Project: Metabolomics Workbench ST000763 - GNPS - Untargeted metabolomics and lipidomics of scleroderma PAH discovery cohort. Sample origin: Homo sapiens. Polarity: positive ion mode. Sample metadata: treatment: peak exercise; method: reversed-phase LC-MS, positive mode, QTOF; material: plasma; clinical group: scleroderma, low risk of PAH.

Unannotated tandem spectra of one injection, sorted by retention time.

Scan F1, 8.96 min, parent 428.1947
88.1134, 927 | 100.1144, 34 | 102.1288, 999 | 185.1155, 41 | 271.1595, 68 | 299.1449, 42 | 307.8946, 41 | 327.0769, 34 | 338.8645, 94 | 341.2064, 71 | 356.8668, 48 | 368.0179, 32 | 374.8777, 40 | 410.2974, 31 | 411.3136, 38 | 428.2005, 865

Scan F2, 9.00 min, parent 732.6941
88.1137, 110 | 120.9974, 10 | 184.0753, 13 | 193.0164, 14 | 278.2803, 7 | 373.2784, 8 | 463.3055, 14 | 547.3339, 16 | 628.6500, 7 | 646.6525, 46 | 664.6622, 20 | 672.6083, 9 | 674.6215, 10 | 674.6444, 47 | 686.6329, 15 | 715.5302, 6 | 715.5844, 58 | 730.3331, 14 | 732.6968, 999

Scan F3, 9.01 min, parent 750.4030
88.1130, 72 | 709.3785, 999 | 750.4041, 202

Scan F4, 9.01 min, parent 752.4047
88.1128, 288 | 89.1155, 37 | 635.6520, 65 | 647.6499, 190 | 653.6620, 151 | 665.6634, 92 | 711.3806, 999 | 752.4063, 202

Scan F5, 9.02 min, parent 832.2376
88.1118, 11 | 147.0659, 7 | 184.0741, 14 | 221.0845, 18 | 266.9968, 9 | 281.0547, 46 | 295.0995, 14 | 341.0130, 15 | 355.0717, 161 | 413.2647, 10 | 415.0329, 13 | 429.0803, 19 | 503.0919, 12 | 503.1217, 11 | 514.3710, 14 | 599.4982, 7 | 600.5107, 8 | 601.5021, 8 | 754.5931, 7 | 772.5973, 27 | 815.2247, 9 | 832.2361, 999

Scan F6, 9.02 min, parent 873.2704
59.0645, 48 | 184.0726, 7 | 575.5109, 13 | 749.1248, 21 | 786.5829, 54 | 786.6161, 62 | 813.0649, 7 | 813.1032, 15 | 873.2671, 999

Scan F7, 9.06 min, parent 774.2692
184.0722, 96 | 207.0308, 104 | 221.0832, 215 | 222.0910, 61 | 223.0836, 59 | 281.0499, 68 | 283.0430, 58 | 295.1010, 115 | 296.0959, 51 | 297.1040, 49 | 369.1180, 211 | 371.1283, 36 | 444.1430, 31 | 633.5187, 37 | 689.5606, 449 | 715.4562, 125 | 755.7346, 41 | 756.5521, 122 | 756.7083, 195 | 756.7437, 41 | 757.2369, 51 | 774.2679, 999

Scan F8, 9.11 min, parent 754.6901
88.1130, 275 | 102.1288, 12 | 495.4389, 15 | 523.4689, 32 | 551.5024, 20 | 649.6606, 9 | 667.6645, 9 | 696.6439, 8 | 713.3860, 10 | 719.6053, 12 | 754.6865, 999

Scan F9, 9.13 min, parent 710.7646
411.3460, 999 | 437.3616, 392 | 439.3776, 438 | 465.3916, 735 | 467.4088, 305 | 493.4241, 902 | 495.4393, 51 | 521.4554, 940 | 549.4865, 453 | 693.6021, 51

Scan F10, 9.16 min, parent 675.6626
360.3517, 412 | 640.6257, 999 | 658.6360, 35 | 675.6631, 170

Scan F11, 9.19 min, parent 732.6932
74.0979, 10 | 88.1136, 106 | 184.0741, 9 | 337.2445, 11 | 547.3279, 6 | 680.6234, 9 | 696.5858, 24 | 697.6177, 5 | 715.5945, 7 | 732.6947, 999

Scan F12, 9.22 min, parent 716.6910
59.0635, 224 | 716.6898, 999

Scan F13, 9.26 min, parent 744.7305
88.1120, 455 | 116.1468, 49 | 184.0728, 318 | 184.0783, 61 | 193.0178, 63 | 221.0440, 201 | 308.2946, 159 | 337.2742, 83 | 447.3701, 191 | 603.5222, 999 | 603.5588, 278 | 629.5709, 113 | 684.6538, 237 | 709.6312, 181 | 726.6102, 244 | 741.5947, 185 | 744.7339, 960

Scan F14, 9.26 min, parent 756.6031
184.0755, 24 | 264.2625, 12 | 337.2427, 129 | 355.2488, 13 | 365.1380, 18 | 397.2795, 9 | 397.3023, 9 | 458.3175, 14 | 687.5762, 27 | 696.5837, 301 | 756.6006, 999

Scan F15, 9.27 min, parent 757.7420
55.0553, 11 | 83.0892, 19 | 100.1129, 244 | 184.0757, 28 | 282.2719, 11 | 337.2389, 46 | 338.2499, 40 | 361.2714, 8 | 370.3387, 8 | 397.2999, 9 | 398.2879, 9 | 697.5842, 231 | 740.5419, 18 | 740.6321, 12 | 757.7415, 999

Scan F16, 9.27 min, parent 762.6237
263.2357, 47 | 463.3775, 609 | 465.3932, 999 | 467.4095, 70 | 489.3947, 109 | 491.4080, 386 | 493.4231, 36 | 517.4232, 134 | 519.4412, 68 | 545.4538, 104 | 547.4720, 122 | 573.4871, 329 | 575.5063, 115 | 601.5181, 618 | 680.6193, 347 | 702.5992, 35 | 745.6346, 191

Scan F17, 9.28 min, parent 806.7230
88.1137, 125 | 184.0739, 39 | 343.2599, 33 | 413.2553, 19 | 414.2637, 43 | 415.2697, 42 | 416.2714, 21 | 495.4435, 97 | 547.4720, 18 | 549.4897, 25 | 575.4980, 107 | 577.5182, 74 | 603.5372, 17 | 623.4999, 17 | 702.5950, 79 | 721.4782, 67 | 746.4955, 21 | 771.6468, 31 | 789.5801, 22 | 789.6447, 32 | 789.6907, 22 | 806.7109, 999

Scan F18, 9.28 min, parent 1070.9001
413.2672, 767 | 663.4417, 70 | 680.6220, 999 | 1010.6551, 61

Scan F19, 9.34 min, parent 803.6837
413.2663, 999 | 803.6841, 206

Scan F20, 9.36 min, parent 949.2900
59.0625, 29 | 680.6161, 14 | 743.4467, 7 | 824.5057, 12 | 845.5975, 16 | 864.5765, 24 | 869.7131, 12 | 886.3729, 8 | 886.4106, 16 | 887.3762, 16 | 889.0422, 12 | 889.3950, 28 | 889.5846, 19 | 889.6366, 16 | 891.3845, 8 | 949.2878, 999

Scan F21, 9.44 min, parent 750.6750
88.1131, 152 | 339.2830, 6 | 451.3809, 28 | 453.3932, 26 | 465.3898, 6 | 477.3943, 23 | 479.4090, 15 | 491.4090, 15 | 493.4270, 30 | 505.4196, 13 | 507.4384, 6 | 521.4524, 10 | 535.4658, 6 | 549.4883, 74 | 561.4828, 14 | 563.5034, 24 | 575.5065, 9 | 715.5917, 12 | 733.6110, 8 | 748.2545, 6 | 750.6688, 999

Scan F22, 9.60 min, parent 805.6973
59.0626, 58 | 88.1127, 7 | 264.2642, 19 | 265.2718, 23 | 413.2624, 131 | 414.2727, 147 | 415.2665, 80 | 504.5247, 10 | 519.4269, 14 | 523.5251, 11 | 525.4434, 7 | 606.5511, 11 | 622.4860, 8 | 745.5865, 32 | 745.6154, 13 | 745.7291, 17 | 746.4808, 8 | 787.7278, 13 | 787.7831, 59 | 795.6368, 63 | 795.6614, 13 | 805.6947, 999

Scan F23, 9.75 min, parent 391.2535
71.0878, 32 | 149.0229, 999 | 167.0339, 133 | 279.1595, 81

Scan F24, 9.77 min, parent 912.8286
88.1129, 33 | 601.5161, 999 | 603.5311, 204 | 613.4788, 49 | 895.7341, 260

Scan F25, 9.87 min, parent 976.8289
88.1134, 6 | 100.1128, 39 | 325.2068, 6 | 600.5027, 6 | 608.4254, 7 | 636.4625, 11 | 823.6716, 10 | 824.6719, 15 | 891.6995, 15 | 894.7236, 14 | 923.6830, 8 | 923.7253, 12 | 973.6135, 7 | 976.8210, 999

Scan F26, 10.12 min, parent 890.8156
88.1134, 255 | 575.5027, 28 | 577.5184, 121 | 579.5338, 10 | 603.5334, 33 | 873.7469, 33 | 890.8074, 999

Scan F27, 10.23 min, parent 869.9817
88.1114, 999 | 89.1173, 262 | 574.4907, 665 | 588.6121, 225 | 599.5014, 453

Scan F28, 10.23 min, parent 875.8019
261.2185, 32 | 263.2342, 43 | 573.4904, 43 | 574.4887, 201 | 575.4971, 509 | 576.5026, 820 | 577.5093, 999 | 578.5150, 986 | 579.5241, 373 | 580.5291, 236 | 599.5053, 69 | 600.5032, 404 | 601.5083, 818 | 602.5139, 891 | 603.5229, 177 | 604.5294, 155 | 605.5416, 31 | 840.7440, 107 | 858.7535, 895 | 872.9797, 45

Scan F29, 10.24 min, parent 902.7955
575.4998, 5 | 576.5036, 7 | 577.5086, 16 | 578.5148, 9 | 579.5178, 6 | 597.8646, 11 | 599.5043, 8 | 600.5059, 22 | 601.5092, 62 | 602.5135, 95 | 603.5211, 110 | 604.5266, 93 | 605.5335, 68 | 606.5425, 16 | 607.5432, 10 | 613.8901, 6 | 627.5235, 10 | 628.5237, 14 | 629.5336, 14 | 867.7581, 12 | 885.7694, 124 | 902.7917, 999

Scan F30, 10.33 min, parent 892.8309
88.1131, 181 | 550.4927, 6 | 551.5068, 6 | 575.3761, 9 | 576.5049, 6 | 577.5222, 16 | 579.5330, 7 | 589.5285, 6 | 599.4865, 8 | 605.5459, 9 | 612.5056, 7 | 827.6565, 16 | 857.7061, 27 | 875.7267, 10 | 892.8259, 999

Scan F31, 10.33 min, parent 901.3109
203.1799, 65 | 287.2373, 64 | 288.2408, 86 | 313.2750, 79 | 340.2944, 66 | 575.5125, 63 | 577.5167, 321 | 578.5167, 824 | 579.5254, 999 | 580.5272, 187 | 600.5038, 239 | 601.5132, 536 | 602.5170, 253 | 603.5281, 219 | 604.5256, 96 | 626.5226, 199 | 627.5239, 343 | 628.5280, 91 | 882.8616, 69 | 883.7633, 305 | 884.7668, 117 | 901.3204, 101

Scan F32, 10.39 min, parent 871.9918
261.2217, 49 | 264.2782, 293 | 265.2726, 49 | 266.2581, 147 | 572.5725, 216 | 574.4919, 999 | 575.5162, 144 | 600.4815, 147 | 600.4988, 74 | 854.7275, 352 | 854.8239, 703

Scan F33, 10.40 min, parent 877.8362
575.5010, 126 | 576.5049, 500 | 577.5098, 905 | 578.5151, 999 | 579.5242, 800 | 580.5275, 599 | 601.5176, 95 | 602.5214, 479 | 603.5240, 915 | 604.5281, 839 | 605.5392, 89 | 606.5433, 51 | 842.7529, 60 | 860.7654, 300 | 874.9861, 34

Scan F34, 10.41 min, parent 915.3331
609.8639, 64 | 610.8704, 544 | 611.8768, 568 | 612.8828, 386 | 613.8889, 156 | 614.8932, 22 | 915.3277, 999

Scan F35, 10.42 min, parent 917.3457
611.8776, 157 | 612.8824, 857 | 613.8893, 635 | 614.8938, 95 | 917.3403, 999

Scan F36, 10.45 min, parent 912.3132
203.1808, 10 | 264.2670, 26 | 269.2243, 10 | 287.2388, 13 | 565.5154, 10 | 591.5339, 175 | 603.5328, 8 | 606.8465, 13 | 607.8538, 146 | 608.8583, 164 | 609.8644, 168 | 610.8705, 109 | 611.4946, 8 | 611.8771, 81 | 612.8851, 48 | 613.5175, 46 | 613.8974, 10 | 614.6172, 36 | 625.5161, 44 | 894.8588, 162 | 895.7740, 53 | 912.3108, 999

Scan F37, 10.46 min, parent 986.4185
88.1140, 133 | 100.1131, 6 | 102.1280, 92 | 103.0879, 6 | 103.1331, 10 | 104.0745, 11 | 563.4902, 7 | 641.5537, 9 | 903.3607, 19 | 904.7684, 11 | 917.7302, 11 | 933.6918, 11 | 968.7911, 9 | 969.6810, 20 | 986.4128, 999

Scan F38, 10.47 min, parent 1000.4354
88.1121, 999 | 102.1261, 674 | 602.5325, 308 | 614.6511, 242 | 651.5317, 368 | 653.5459, 535 | 655.5676, 381 | 894.8549, 695 | 894.8844, 278 | 895.8480, 209 | 895.8760, 369 | 906.7605, 378 | 918.7628, 211 | 919.5852, 563 | 919.6223, 409 | 931.7122, 255 | 931.7673, 901 | 931.7865, 284 | 932.7887, 802 | 933.6098, 213 | 947.7079, 286 | 983.8231, 306

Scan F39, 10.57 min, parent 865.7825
564.5038, 7 | 565.5187, 58 | 566.5209, 110 | 577.5153, 52 | 578.5203, 99 | 583.5269, 15 | 591.5300, 46 | 592.5361, 116 | 603.5314, 12 | 609.5411, 15 | 865.7896, 999

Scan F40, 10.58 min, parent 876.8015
239.2362, 31 | 265.2518, 80 | 313.2734, 32 | 339.2892, 43 | 575.4996, 290 | 577.5140, 999 | 578.5247, 50 | 578.9045, 53 | 579.0903, 69 | 579.5251, 223 | 603.5293, 945 | 605.5267, 266 | 859.7706, 208 | 873.9983, 61 | 876.7949, 615

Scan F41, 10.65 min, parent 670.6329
162.1345, 31 | 369.3510, 126 | 370.3552, 599 | 371.3578, 999 | 372.3608, 794 | 373.3651, 256 | 670.6306, 946

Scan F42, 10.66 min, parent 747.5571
147.1187, 12 | 161.1315, 12 | 189.1652, 7 | 233.2221, 7 | 243.2096, 14 | 257.2263, 9 | 259.2447, 9 | 319.1933, 207 | 337.2066, 7 | 369.3532, 210 | 379.2160, 78 | 747.5561, 999

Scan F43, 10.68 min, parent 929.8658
289.2525, 78 | 577.5181, 56 | 578.5214, 97 | 599.5037, 102 | 600.5050, 193 | 601.5170, 123 | 602.5191, 242 | 603.5316, 155 | 604.5372, 277 | 605.5495, 294 | 606.5526, 537 | 627.5338, 342 | 628.5376, 715 | 629.5497, 485 | 630.5532, 999 | 631.5643, 288 | 632.5677, 553 | 655.5656, 67 | 656.5676, 181 | 894.7982, 115 | 911.8975, 67 | 912.8074, 735

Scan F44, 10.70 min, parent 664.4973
161.1224, 32 | 243.2142, 34 | 257.2264, 67 | 367.3337, 99 | 369.3500, 999 | 440.2114, 39 | 496.2691, 45 | 576.4130, 45 | 577.4172, 60 | 629.5322, 124 | 629.5524, 92 | 647.5211, 52 | 647.5706, 39

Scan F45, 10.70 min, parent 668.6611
369.3507, 443 | 370.3543, 999 | 371.3578, 739

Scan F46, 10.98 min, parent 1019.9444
369.3512, 334 | 651.6036, 18 | 731.6766, 14 | 737.6915, 36 | 937.8157, 210 | 1019.9468, 999

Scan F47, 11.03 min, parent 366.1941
88.1135, 786 | 201.0467, 125 | 223.1033, 61 | 279.0936, 999 | 283.1732, 30 | 331.2513, 86 | 349.3177, 34

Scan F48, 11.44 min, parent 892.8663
323.0976, 61 | 369.3503, 25 | 521.4540, 23 | 549.4836, 59 | 563.5378, 22 | 575.3740, 124 | 577.5160, 76 | 591.5695, 119 | 593.5841, 583 | 605.5568, 41 | 619.6018, 498 | 621.6170, 109 | 647.6339, 149 | 675.6608, 57 | 815.6086, 29 | 815.6463, 25 | 827.6594, 373 | 845.6694, 66 | 857.7061, 401 | 875.7164, 121 | 875.8396, 146 | 892.8627, 999

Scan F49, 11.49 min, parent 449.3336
59.0632, 462 | 102.1289, 38 | 449.3401, 999

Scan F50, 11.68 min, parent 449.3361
59.0632, 466 | 102.1282, 36 | 449.3392, 999

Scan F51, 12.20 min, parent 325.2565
84.0810, 40 | 88.1128, 999 | 102.1275, 32 | 196.1451, 38 | 208.1703, 60 | 223.1060, 61 | 238.1543, 172 | 242.1865, 136 | 264.9851, 78 | 283.1756, 31 | 308.2542, 36 | 325.2611, 629

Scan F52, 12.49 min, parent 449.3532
59.0631, 999 | 102.1287, 53

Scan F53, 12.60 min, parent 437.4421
88.1132, 999 | 102.1290, 45 | 149.0222, 50 | 336.1974, 37 | 350.2127, 44 | 350.3419, 141 | 377.1958, 54 | 377.2463, 129 | 392.2885, 74 | 437.4460, 846

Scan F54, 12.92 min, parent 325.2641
84.0817, 42 | 88.1133, 999 | 102.1280, 34 | 127.0859, 35 | 196.1434, 42 | 208.1712, 61 | 223.1073, 72 | 224.1089, 38 | 238.1532, 168 | 242.1866, 139 | 264.9890, 88 | 283.1718, 54 | 308.2617, 52 | 325.2605, 764

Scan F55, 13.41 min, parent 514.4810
88.1132, 764 | 102.1277, 35 | 413.2663, 417 | 514.4833, 999

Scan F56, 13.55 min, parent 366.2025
88.1130, 748 | 201.0455, 107 | 279.0928, 999 | 331.2472, 48 | 366.1985, 361

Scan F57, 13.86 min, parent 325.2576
84.0825, 53 | 88.1131, 999 | 102.1268, 35 | 127.0850, 44 | 196.1438, 65 | 208.1663, 59 | 222.9780, 33 | 223.1088, 109 | 224.1033, 34 | 224.1373, 41 | 224.1771, 39 | 238.1562, 160 | 242.1843, 120 | 264.9825, 65 | 283.1793, 31 | 308.2051, 36 | 308.2604, 42

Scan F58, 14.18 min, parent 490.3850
83.0871, 40 | 88.1139, 41 | 100.1127, 544 | 149.0247, 20 | 371.2377, 18 | 391.2838, 34 | 490.3890, 999

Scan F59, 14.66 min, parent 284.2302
88.1131, 999 | 102.1281, 37 | 127.0861, 31 | 155.0809, 34 | 179.9941, 35 | 183.1137, 42 | 197.1292, 95 | 199.1813, 107 | 225.1216, 33 | 239.1473, 32 | 242.1499, 41 | 266.1855, 49 | 267.1476, 61 | 267.1901, 33 | 284.2329, 473

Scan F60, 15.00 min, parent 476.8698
59.0639, 87 | 86.0929, 105 | 128.9546, 427 | 263.0164, 427 | 269.0317, 432 | 313.0258, 200 | 338.8300, 208 | 345.0908, 280 | 347.9917, 281 | 356.9427, 71 | 372.8623, 218 | 372.9196, 218 | 398.8554, 827 | 398.8855, 150 | 414.8216, 307 | 416.8391, 154 | 416.9086, 999 | 416.9472, 231 | 432.9311, 78 | 433.0309, 78 | 440.8935, 79 | 476.8687, 329

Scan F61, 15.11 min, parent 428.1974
88.1132, 877 | 102.1282, 999 | 116.1427, 37 | 185.1179, 52 | 186.1180, 46 | 271.1517, 45 | 299.1519, 32 | 323.9552, 50 | 345.9883, 31 | 356.8675, 39 | 367.9397, 39 | 428.1987, 846

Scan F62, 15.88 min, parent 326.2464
88.1131, 999 | 89.1168, 54 | 102.1290, 57 | 181.0125, 47 | 225.1235, 37 | 239.1480, 69 | 265.9524, 74 | 265.9878, 79 | 266.9814, 50 | 309.2263, 109 | 326.2455, 727

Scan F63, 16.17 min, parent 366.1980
88.1134, 728 | 201.0460, 100 | 223.1062, 36 | 279.0927, 999 | 331.2516, 36 | 366.1999, 356
